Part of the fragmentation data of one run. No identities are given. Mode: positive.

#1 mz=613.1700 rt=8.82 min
147.118	6
148.122	2
163.017	3
423.004	20
424.007	29
425.009	46
501.043	5
556.104	11
557.105	62
613.169	100

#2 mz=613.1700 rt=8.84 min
555.234	16
556.211	90
557.113	100
557.886	5

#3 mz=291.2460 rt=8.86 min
149.078	24
163.169	10
167.162	6
169.166	8
173.171	10
175.217	10
177.217	6
191.211	7
193.137	12
199.126	6
217.207	7
221.240	9
234.284	6
235.160	7
245.294	9
255.242	18
256.213	9
259.204	60
263.236	17
273.211	100
274.314	38
275.092	6

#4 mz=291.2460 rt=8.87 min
145.036	4
149.159	5
151.148	17
161.168	4
165.118	9
175.026	7
191.200	7
193.220	4
203.142	5
227.245	5
235.161	20
246.215	4
247.234	7
249.236	11
255.302	13
257.237	4
259.177	59
261.157	11
263.209	19
273.286	100
274.294	52

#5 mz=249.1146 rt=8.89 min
109.121	5
133.086	4
135.161	6
153.059	6
193.074	13
217.033	100
221.263	9
231.103	49
232.071	5

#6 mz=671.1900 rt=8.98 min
147.118	5
163.017	6
239.049	6
423.003	61
499.035	12
525.089	7
555.099	100
556.104	4
611.161	91

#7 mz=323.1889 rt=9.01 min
183.005	4
194.113	5
207.114	10
209.117	5
221.108	5
239.072	60
261.190	7
263.263	13
265.216	6
266.206	5
267.043	33
277.143	22
278.234	33
287.215	9
288.327	4
291.113	84
295.210	7
305.147	100
306.217	22

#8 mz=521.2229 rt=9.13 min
313.322	4
369.286	21
370.350	5
433.259	8
445.433	8
446.766	4
449.365	33
461.065	5
463.388	23
465.150	100
466.188	16
467.246	11
475.352	5
476.382	4
503.302	50
504.397	32
512.338	9

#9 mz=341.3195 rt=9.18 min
241.145	5
243.200	6
267.104	6
269.257	8
278.215	100
279.190	6
281.153	5
285.151	10
295.317	14
296.226	77
297.345	5
323.178	40
324.252	6

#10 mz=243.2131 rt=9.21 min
109.131	7
119.090	7
121.148	14
131.080	29
133.080	14
135.089	15
145.096	35
147.075	27
149.152	10
159.110	49
161.103	45
163.180	4
173.108	100
175.140	17
187.137	91
201.144	39
215.154	34
225.263	5

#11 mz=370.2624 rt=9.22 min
209.119	6
237.114	100
269.141	28
293.177	71
325.203	17
328.084	9
353.111	55

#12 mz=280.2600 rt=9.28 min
95.086	2
150.139	1
215.748	1
240.837	1
245.218	9
262.231	2
263.230	26
280.256	100

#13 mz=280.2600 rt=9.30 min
244.171	6
245.171	36
262.174	20
263.198	100

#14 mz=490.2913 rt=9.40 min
195.010	50
307.753	5
314.096	5
315.952	5
392.234	5
413.200	12
427.384	35
429.452	7
430.296	6
431.125	6
435.255	14
444.281	8
445.221	45
446.439	9
454.312	6
455.376	10
459.234	8
461.266	5
472.252	65
473.198	100
473.911	5
481.493	14

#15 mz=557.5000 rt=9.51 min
501.256	5
522.585	16
523.578	23
539.364	9
540.453	100

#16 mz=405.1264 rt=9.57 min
349.038	100
387.221	12

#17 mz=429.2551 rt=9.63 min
98.985	24
149.046	6
208.955	8
219.140	100
341.020	9
359.031	22

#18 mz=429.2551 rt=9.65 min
219.090	100
318.878	22
341.088	40
411.343	19
412.259	5

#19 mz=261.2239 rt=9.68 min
121.095	4
135.067	8
147.189	6
149.130	13
159.122	4
161.139	7
163.138	18
173.137	7
177.214	8
187.117	5
233.213	6
243.194	100

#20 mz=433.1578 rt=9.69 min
215.071	11
223.020	14
244.913	16
279.061	37
320.978	46
335.179	6
377.068	100
377.686	4

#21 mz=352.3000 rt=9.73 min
177.103	7
181.156	13
192.157	8
207.961	9
224.054	8
260.118	8
269.158	9
283.155	7
289.252	16
293.157	21
294.273	25
296.315	11
307.241	32
308.266	7
308.904	9
310.337	8
316.244	28
320.125	11
324.249	11
334.259	91
335.251	100
343.377	12

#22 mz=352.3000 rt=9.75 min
199.194	7
202.011	7
232.178	8
238.279	10
265.215	16
266.232	6
271.236	9
277.248	15
278.232	14
279.325	7
288.073	7
289.206	24
294.303	24
296.193	7
301.099	8
306.331	16
307.243	25
316.271	41
317.240	16
324.279	7
334.263	93
335.221	100

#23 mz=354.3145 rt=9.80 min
103.118	70
118.916	7
175.188	46
192.238	6
224.036	7
252.876	5
256.210	9
267.056	53
268.054	13
268.985	9
282.157	10
296.248	5
308.278	9
309.203	100
310.114	5
316.183	9
316.973	10
322.065	23
324.201	9
334.286	8
336.296	52
337.186	70

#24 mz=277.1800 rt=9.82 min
147.818	93
170.877	100

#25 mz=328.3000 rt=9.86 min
95.034	12
98.985	100
153.890	12
156.103	16
193.187	15
195.038	22
196.062	15
216.120	13
217.894	13
259.941	13

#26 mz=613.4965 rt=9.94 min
318.186	100
356.189	6
357.062	7
358.003	17
377.215	5
553.465	4
557.236	43
577.395	8
595.423	18
596.379	10

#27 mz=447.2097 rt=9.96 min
353.187	69
391.119	100
391.785	4

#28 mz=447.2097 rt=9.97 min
353.220	70
391.151	100

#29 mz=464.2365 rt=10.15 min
229.073	5
241.238	6
258.143	18
313.120	6
384.387	5
406.945	5
408.142	22
409.123	19
417.164	14
419.145	20
433.157	21
435.153	100
446.363	18
447.279	41

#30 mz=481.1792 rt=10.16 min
395.098	25
425.090	74
451.134	100
451.805	5

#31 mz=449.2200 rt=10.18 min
165.032	4
166.035	2
241.064	1
298.131	3
353.191	6
354.194	33
355.196	17
391.146	4
392.150	18
393.152	10
449.216	100

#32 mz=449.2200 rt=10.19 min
353.285	10
354.226	75
355.229	15
391.228	25
392.190	100
393.153	21

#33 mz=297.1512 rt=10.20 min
221.098	100
237.093	7
252.116	38

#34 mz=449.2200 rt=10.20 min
353.260	10
354.194	73
355.204	16
391.165	23
392.156	100
393.113	23

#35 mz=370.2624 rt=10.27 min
293.118	100
313.103	5
314.089	15
325.103	15

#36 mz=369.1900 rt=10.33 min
257.059	10
313.122	100
369.185	11

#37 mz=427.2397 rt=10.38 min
265.212	14
281.005	4
283.113	16
337.233	30
355.189	68
367.267	11
380.437	6
381.287	12
391.385	14
395.254	25
397.210	9
409.223	100
410.251	9

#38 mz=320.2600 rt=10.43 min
211.165	4
285.352	5
302.226	18
303.299	100
304.269	4

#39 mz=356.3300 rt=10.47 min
133.111	10
214.257	12
227.057	17
230.122	17
261.211	16
267.086	22
268.002	12
271.041	11
283.163	15
283.999	16
293.160	18
296.120	18
307.229	56
310.371	14
311.271	30
314.334	11
324.254	19
327.038	14
329.057	19
338.221	67
339.177	100
340.003	16

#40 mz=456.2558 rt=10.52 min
220.238	6
299.151	6
305.069	8
317.349	7
324.215	8
325.361	11
353.371	11
366.404	8
369.277	9
393.291	36
398.405	9
408.870	12
410.293	58
411.321	33
412.412	11
420.347	7
421.264	15
424.318	10
438.349	73
439.314	100
447.184	27
447.903	15

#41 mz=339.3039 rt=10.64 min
267.190	10
276.279	6
279.227	5
294.199	100
303.262	6
307.187	11
321.210	26
322.183	12
323.214	5

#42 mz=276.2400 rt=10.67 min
161.053	7
175.124	7
241.157	20
258.211	14
259.147	100

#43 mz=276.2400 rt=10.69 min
161.163	7
175.152	7
241.182	20
258.225	13
259.190	100

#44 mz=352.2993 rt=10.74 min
165.114	10
178.012	14
180.096	11
185.022	13
250.013	17
261.248	10
264.262	9
273.214	12
278.236	18
280.844	11
282.351	10
289.325	13
290.248	14
292.313	24
294.279	90
296.276	47
306.242	19
320.125	15
324.252	16
325.313	11
334.247	100
335.330	92

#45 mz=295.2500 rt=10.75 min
196.150	10
197.129	10
241.140	5
242.181	12
259.211	20
260.176	58
276.222	20
277.190	100
278.191	65

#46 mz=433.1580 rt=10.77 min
215.074	10
222.980	10
244.930	16
279.046	32
320.943	41
335.210	6
377.061	100

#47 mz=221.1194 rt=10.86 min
109.098	5
123.123	7
149.152	8
151.161	7
153.034	5
161.140	13
165.017	73
175.139	19
177.164	9
179.088	24
193.139	32
203.207	100

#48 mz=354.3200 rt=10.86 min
103.076	100
114.132	5
163.132	7
218.277	5
285.013	12
306.255	4

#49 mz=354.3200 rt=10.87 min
103.048	100
163.177	5
175.139	43
193.196	4
223.136	4
252.186	4
257.988	4
266.997	13
280.152	5
282.137	16
294.340	5
295.036	5
298.245	9
309.262	28
312.225	4
313.061	10
318.350	12
322.299	11
336.154	48
337.237	58
337.858	5
339.188	8

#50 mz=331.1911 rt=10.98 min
151.192	5
174.995	9
183.053	4
244.200	17
253.068	31
255.058	14
267.241	5
274.105	17
275.190	100
275.923	5
295.298	5
303.252	8
313.263	49

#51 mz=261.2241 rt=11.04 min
121.107	7
135.100	9
147.067	5
149.090	12
159.119	5
161.116	7
163.130	18
173.133	6
177.084	7
180.986	6
187.111	5
233.199	6
243.172	100

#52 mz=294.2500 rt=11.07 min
170.101	21
196.160	7
241.172	8
259.222	30
276.266	71
277.233	100

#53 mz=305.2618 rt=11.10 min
133.048	10
151.047	43
177.197	7
179.143	6
193.145	6
203.008	4
217.085	4
227.257	5
231.152	4
233.284	4
245.267	7
247.298	4
249.152	58
259.212	12
261.205	7
263.244	6
269.272	14
273.185	28
277.190	12
286.304	4
287.252	100
288.262	39

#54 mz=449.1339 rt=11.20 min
99.025	8
196.953	12
257.011	4
313.096	4
336.961	12
369.152	11
393.069	100

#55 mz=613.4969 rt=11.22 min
318.285	100
348.092	11
355.163	21
356.107	33
357.114	67
358.152	53
359.157	10
461.711	9
486.959	13
492.309	12
498.091	9
514.482	12
540.415	10
541.539	12
555.922	11
557.179	42
558.446	16
567.674	14
568.356	16
581.428	11
595.470	42
596.353	24

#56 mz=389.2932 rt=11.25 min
233.249	7
269.188	19
281.190	4
289.239	6
317.215	6
327.330	6
329.077	8
331.306	16
333.256	16
334.120	9
339.091	4
344.342	30
353.430	15
357.192	8
361.432	19
371.318	100
372.375	32

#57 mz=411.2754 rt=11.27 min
142.008	5
199.153	6
209.197	5
229.209	10
257.727	5
298.953	5
321.328	14
323.344	7
337.104	4
339.234	9
351.116	18
353.429	5
365.359	9
366.308	7
367.783	4
369.078	8
375.276	8
379.315	13
393.332	100
394.302	66

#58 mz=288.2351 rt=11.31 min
127.056	6
168.020	6
178.151	15
187.170	4
214.205	8
218.038	7
226.248	6
227.263	35
228.149	4
244.310	8
245.256	23
246.186	27
252.255	6
253.220	15
256.314	12
260.218	15
269.310	24
270.270	59
271.289	100

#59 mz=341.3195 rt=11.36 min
182.077	14
196.067	18
275.313	5
278.196	100
293.204	56
294.199	5
295.240	4
296.320	20
305.239	4
323.219	43
324.168	26

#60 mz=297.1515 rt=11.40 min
225.155	20
243.156	6
244.169	4
261.170	10
262.220	8
278.259	8
279.226	100
280.198	78

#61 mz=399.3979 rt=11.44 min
199.095	9
200.148	100
255.122	5
299.102	54
381.238	18

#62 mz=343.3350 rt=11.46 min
199.149	10
243.063	14
255.210	5
271.247	12
280.226	100
283.219	5
287.076	8
298.317	11
299.197	5
313.094	13
325.298	34
326.302	16

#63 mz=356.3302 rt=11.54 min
149.144	17
175.078	13
233.195	9
251.277	10
255.283	20
267.102	21
268.044	11
274.216	16
283.097	11
296.081	10
297.205	36
299.108	11
300.089	12
310.290	33
311.192	76
312.070	21
314.050	12
323.178	15
324.186	26
338.214	63
339.198	100
339.974	9

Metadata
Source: Mus musculus
MS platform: LTQ Orbitrap Velos
Preparation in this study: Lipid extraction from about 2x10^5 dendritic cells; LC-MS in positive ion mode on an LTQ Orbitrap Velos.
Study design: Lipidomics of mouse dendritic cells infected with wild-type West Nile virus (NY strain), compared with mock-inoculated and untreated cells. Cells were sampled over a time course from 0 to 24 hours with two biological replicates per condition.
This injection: time: 12 h; treatment: mock inoculum; method: lipidomics, positive mode, LTQ Orbitrap Velos; material: dendritic cells
Dataset: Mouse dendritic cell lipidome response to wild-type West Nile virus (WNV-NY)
